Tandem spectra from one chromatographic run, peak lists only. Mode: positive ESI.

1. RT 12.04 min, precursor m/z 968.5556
{"m_z": [146.983, 226.948, 270.977, 362.923, 649.447, 649.514, 650.517, 773.447, 773.505, 774.493, 832.587, 833.513, 833.593, 834.582], "intensity": [373, 273, 155, 123, 137, 574, 276, 123, 391, 248, 999, 135, 413, 168]}

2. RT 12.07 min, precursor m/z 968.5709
{"m_z": [135.008, 146.981, 226.950, 270.986, 430.895, 649.435, 649.511, 650.531, 651.506, 773.513, 774.517, 832.586, 833.592, 834.592], "intensity": [76, 446, 336, 113, 98, 85, 377, 261, 85, 533, 217, 999, 338, 160]}

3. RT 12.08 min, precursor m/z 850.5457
{"m_z": [135.002, 146.983, 158.967, 226.947, 597.485, 598.494, 599.501, 721.479, 723.493, 724.505, 780.573, 781.548, 782.565, 783.579], "intensity": [155, 999, 224, 306, 296, 279, 399, 322, 380, 175, 508, 280, 446, 189]}

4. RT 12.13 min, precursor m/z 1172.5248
{"m_z": [184.074, 226.955, 472.903, 649.514, 773.507, 774.492, 780.560, 782.568, 832.445, 832.586, 833.588, 834.595, 900.557, 901.580], "intensity": [127, 193, 106, 129, 113, 134, 103, 163, 137, 999, 461, 96, 107, 152]}

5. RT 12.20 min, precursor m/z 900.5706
{"m_z": [146.982, 226.949, 430.909, 627.528, 628.542, 649.517, 650.513, 651.523, 773.509, 774.509, 775.517, 832.584, 833.581, 834.592], "intensity": [350, 127, 50, 89, 72, 573, 251, 52, 493, 248, 82, 999, 494, 107]}

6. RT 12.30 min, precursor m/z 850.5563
{"m_z": [146.982, 226.952, 577.521, 597.476, 599.503, 600.505, 721.478, 723.495, 724.498, 725.496, 780.557, 782.568, 783.574, 784.572], "intensity": [863, 129, 224, 98, 439, 181, 133, 558, 272, 97, 190, 999, 465, 122]}

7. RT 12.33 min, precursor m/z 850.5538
{"m_z": [146.982, 226.950, 577.515, 578.516, 597.481, 599.495, 600.500, 721.470, 723.488, 724.493, 780.551, 782.567, 783.567, 784.582], "intensity": [999, 163, 213, 93, 99, 433, 156, 111, 544, 216, 184, 934, 429, 124]}

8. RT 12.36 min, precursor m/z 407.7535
{"m_z": [123.114, 163.018, 181.031, 184.071, 189.005, 209.086, 225.044, 333.155, 335.160, 336.170, 337.178, 353.177, 355.196, 356.197], "intensity": [194, 668, 371, 439, 345, 187, 183, 183, 849, 252, 629, 275, 999, 301]}

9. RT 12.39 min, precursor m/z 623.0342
{"m_z": [331.949, 351.955, 393.964, 413.968, 415.974, 455.990, 457.973, 475.993, 477.986, 540.005, 540.987, 558.015, 559.027, 623.029], "intensity": [102, 115, 198, 126, 174, 212, 83, 207, 389, 999, 91, 315, 71, 881]}

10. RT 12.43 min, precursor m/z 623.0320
{"m_z": [289.939, 331.954, 351.968, 393.969, 413.980, 415.967, 455.990, 457.974, 475.993, 477.991, 540.006, 541.006, 558.019, 623.033], "intensity": [85, 150, 108, 271, 154, 126, 159, 76, 171, 515, 999, 118, 380, 930]}

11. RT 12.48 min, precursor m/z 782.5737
{"m_z": [146.983, 147.988, 184.073, 185.074, 467.261, 577.474, 577.522, 578.495, 579.528, 597.469, 599.506, 600.502, 723.506, 724.502], "intensity": [554, 87, 999, 69, 58, 60, 194, 54, 66, 67, 112, 52, 142, 47]}

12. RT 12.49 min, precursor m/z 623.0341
{"m_z": [287.946, 289.942, 331.953, 351.957, 393.970, 413.980, 415.965, 455.988, 475.990, 477.988, 540.005, 541.013, 558.017, 623.032], "intensity": [69, 82, 111, 143, 200, 190, 119, 186, 244, 363, 999, 111, 331, 801]}

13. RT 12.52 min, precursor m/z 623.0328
{"m_z": [331.949, 351.957, 393.972, 413.977, 415.973, 455.988, 457.981, 475.998, 477.989, 540.006, 541.008, 557.943, 558.014, 623.032], "intensity": [132, 102, 266, 125, 134, 237, 77, 234, 394, 999, 107, 71, 257, 915]}

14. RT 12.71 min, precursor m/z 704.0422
{"m_z": [125.001, 184.073, 185.076, 553.339, 602.027, 644.019, 644.936, 645.009, 646.024, 662.427], "intensity": [56, 999, 52, 50, 58, 736, 54, 197, 52, 53]}

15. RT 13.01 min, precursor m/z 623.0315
{"m_z": [289.944, 331.956, 351.958, 393.969, 413.975, 415.971, 455.987, 475.992, 477.988, 478.986, 540.005, 541.008, 558.015, 623.030], "intensity": [84, 112, 80, 216, 151, 148, 212, 278, 452, 68, 999, 140, 368, 973]}

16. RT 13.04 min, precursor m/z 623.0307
{"m_z": [289.942, 331.953, 351.959, 393.972, 413.981, 415.973, 455.988, 457.984, 475.992, 477.989, 540.007, 541.002, 558.020, 623.034], "intensity": [91, 137, 125, 206, 168, 165, 210, 68, 221, 393, 999, 110, 338, 941]}

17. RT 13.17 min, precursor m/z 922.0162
{"m_z": [789.987, 922.016], "intensity": [58, 999]}

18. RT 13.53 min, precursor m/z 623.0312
{"m_z": [289.942, 331.954, 351.963, 393.970, 413.974, 415.973, 455.988, 457.980, 475.994, 477.988, 540.005, 541.010, 558.016, 623.032], "intensity": [91, 138, 91, 257, 143, 169, 152, 68, 242, 401, 973, 128, 357, 999]}

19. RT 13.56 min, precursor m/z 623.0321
{"m_z": [289.945, 331.954, 351.957, 393.969, 413.979, 415.974, 455.986, 457.981, 475.994, 477.989, 540.007, 541.010, 558.018, 623.031], "intensity": [68, 102, 78, 219, 149, 156, 185, 75, 217, 364, 913, 134, 341, 999]}

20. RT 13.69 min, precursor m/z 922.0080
{"m_z": [167.945, 301.182, 789.992, 922.009], "intensity": [32, 49, 50, 999]}

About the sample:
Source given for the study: animalia
Acquired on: maXis
Preparation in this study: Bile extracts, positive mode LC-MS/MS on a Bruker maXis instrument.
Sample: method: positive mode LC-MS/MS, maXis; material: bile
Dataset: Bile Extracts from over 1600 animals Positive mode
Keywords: Bile Acids, Animals, Bile Salts
